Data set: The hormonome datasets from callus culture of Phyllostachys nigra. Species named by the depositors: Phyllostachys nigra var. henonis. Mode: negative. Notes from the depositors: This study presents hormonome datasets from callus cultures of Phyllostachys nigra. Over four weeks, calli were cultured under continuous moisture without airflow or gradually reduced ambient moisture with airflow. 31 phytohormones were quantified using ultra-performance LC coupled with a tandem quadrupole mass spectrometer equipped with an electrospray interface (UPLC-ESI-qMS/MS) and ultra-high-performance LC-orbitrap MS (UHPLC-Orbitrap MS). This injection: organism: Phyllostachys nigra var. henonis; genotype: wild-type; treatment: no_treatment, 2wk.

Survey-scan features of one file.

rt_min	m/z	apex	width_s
16.10	214.153	1.2e3	2
16.11	209.072	1.2e4	6
16.13	209.082	4.3e5	6
16.14	214.063	1.8e3	15
16.14	209.101	3.0e5	6
16.17	214.081	9.4e2	2
16.19	214.153	2.1e3	7
16.25	209.155	1.1e3	5
16.29	209.014	1.0e3	3
16.30	209.021	7.9e2	3
16.35	214.153	1.7e3	9
16.35	209.155	9.9e2	2
16.37	214.003	1.7e3	7
16.39	209.021	1.2e3	4
16.42	214.063	1.9e3	9
16.44	209.057	1.6e3	8
16.48	214.145	1.2e5	6
16.52	209.021	9.6e2	5
16.55	209.155	2.0e3	6
16.57	208.985	1.9e3	3
16.65	209.021	1.0e3	2
16.70	214.153	2.8e3	10
16.70	214.003	2.1e3	11
16.72	209.021	8.0e2	5
16.74	209.057	2.0e3	15
16.76	209.005	6.3e3	149
16.76	208.985	1.7e3	16
16.78	214.063	1.7e3	4
16.80	214.036	1.2e3	6
16.80	209.102	1.6e3	13
16.81	214.003	2.1e3	15
16.82	208.940	3.9e3	70
16.83	213.952	8.4e2	3
16.84	214.072	1.4e3	11
16.85	209.155	1.9e3	8
16.87	214.153	1.3e3	4
16.90	209.021	1.3e3	4
16.90	214.153	1.7e3	3
16.90	214.036	9.4e2	3
17.04	333.229	3.1e3	5
17.05	333.050	1.3e3	2
17.06	331.119	7.3e3	6
17.06	331.072	4.6e3	5
17.06	331.131	2.4e3	6
17.06	333.183	6.4e3	5
17.07	332.989	1.2e3	2
17.08	333.111	2.3e3	8
17.08	333.022	2.3e3	3
17.08	333.219	2.1e3	6
17.09	330.983	1.3e3	3
17.12	333.147	3.7e3	8
17.13	331.187	2.1e3	4
17.17	331.205	1.8e3	7
17.18	331.104	8.3e3	30
17.24	331.213	7.9e4	12
17.24	333.219	2.7e3	10
17.24	333.023	2.2e3	3
17.26	331.119	1.0e4	7
17.28	331.249	7.1e4	5
17.31	333.256	2.2e3	3
17.32	333.111	2.1e3	16
17.36	333.229	2.4e3	10
17.39	331.204	2.9e3	2
17.45	333.219	2.2e3	8
17.47	333.031	8.1e3	8
17.51	333.245	3.4e4	7
17.52	331.240	4.4e6	8
17.55	331.141	1.3e4	30
17.57	333.192	1.6e4	9
17.62	333.156	6.5e3	52
17.64	331.104	8.2e3	10
17.70	331.240	2.6e6	6
17.70	333.245	1.9e4	6
17.71	333.100	2.6e3	3
17.73	333.111	1.8e3	5
17.77	333.229	2.3e3	8
17.78	333.120	5.1e3	33
17.81	333.208	1.5e3	3
17.83	331.132	2.4e3	8
17.85	333.245	9.2e3	6
17.85	331.261	7.9e3	5
17.85	333.031	2.2e3	5
17.86	333.100	1.3e3	2
17.87	331.224	7.3e3	2
17.89	333.182	3.4e3	5
17.89	333.219	2.8e3	8
17.89	331.213	7.6e4	30
17.90	331.177	8.8e4	9
17.93	331.070	3.9e3	4
17.97	331.192	2.2e3	10
18.02	333.168	2.6e6	6
18.02	331.249	1.2e5	6
18.10	331.096	1.2e3	2
18.12	333.207	1.5e3	3
18.12	330.984	2.0e3	5
18.15	331.205	1.8e3	8
18.16	331.131	1.6e3	7
18.17	333.023	1.8e3	4
18.19	333.255	3.5e3	6
18.20	331.250	1.4e5	6
18.20	331.000	1.4e4	89
18.22	333.075	2.4e3	10
18.23	333.135	9.2e3	11
18.24	333.050	1.8e3	8
18.25	333.219	1.2e3	4
18.26	331.177	5.6e4	9
18.29	333.182	1.7e3	3
18.29	331.118	6.3e3	7
18.30	333.157	5.8e3	24
18.35	331.120	3.1e3	8
18.35	330.984	1.7e3	2
18.39	331.156	1.4e4	10
18.41	333.229	5.1e3	9
18.44	331.192	2.4e3	4
18.46	331.167	3.0e3	8
18.47	331.204	2.1e3	14
18.47	330.984	1.8e3	6
18.48	333.023	1.5e3	3
18.52	322.203	9.9e4	3
18.53	328.149	1.9e3	3
18.54	328.158	3.0e3	6
18.55	328.140	2.0e3	11
18.56	322.130	2.2e3	10
18.63	328.248	1.1e3	2
18.66	328.177	7.1e3	9
18.72	328.248	1.5e3	3
18.75	322.130	1.9e3	3
18.81	328.139	6.6e3	8
18.87	328.223	6.6e5	9
18.95	322.130	1.9e3	9
18.96	322.115	1.4e3	2
19.00	322.188	1.5e3	2
19.03	322.203	4.2e4	6
19.06	322.151	1.1e3	3
19.11	328.149	3.6e3	7
19.14	322.130	2.3e3	7
19.14	328.249	3.0e3	6
19.15	322.094	2.6e3	8
19.15	322.115	9.3e2	2
19.18	322.151	1.2e3	2
19.20	328.120	2.7e3	6
19.28	328.168	1.3e3	3
19.32	328.139	5.7e3	6
19.32	322.115	1.2e3	2
19.35	322.175	1.3e4	17
19.37	328.168	1.1e3	4
19.41	328.232	2.9e3	3
19.42	328.177	3.3e3	6
19.49	328.122	2.4e3	6
19.50	322.130	3.2e3	13
19.54	322.167	1.8e4	7
19.55	328.223	5.6e6	7
19.60	322.203	4.6e4	8
19.67	322.152	1.3e3	3
19.70	328.122	2.8e3	5
19.73	328.140	2.3e3	12
19.75	328.167	1.7e3	4
19.77	328.249	2.9e3	11
19.89	328.105	1.1e3	3
19.89	322.073	2.8e3	6
19.93	328.158	1.6e3	4
19.97	322.211	4.1e3	6
20.01	322.115	1.4e3	3
20.05	328.149	3.1e3	9
20.06	322.136	1.9e4	8
20.09	328.122	1.9e3	5
20.10	328.177	2.0e3	10
20.22	322.151	1.2e3	2
20.23	322.187	1.8e3	6
20.23	328.177	1.7e3	10
20.24	322.212	1.5e3	4
20.36	322.115	1.8e3	3
20.46	322.130	1.3e3	3
20.47	322.115	1.5e3	3
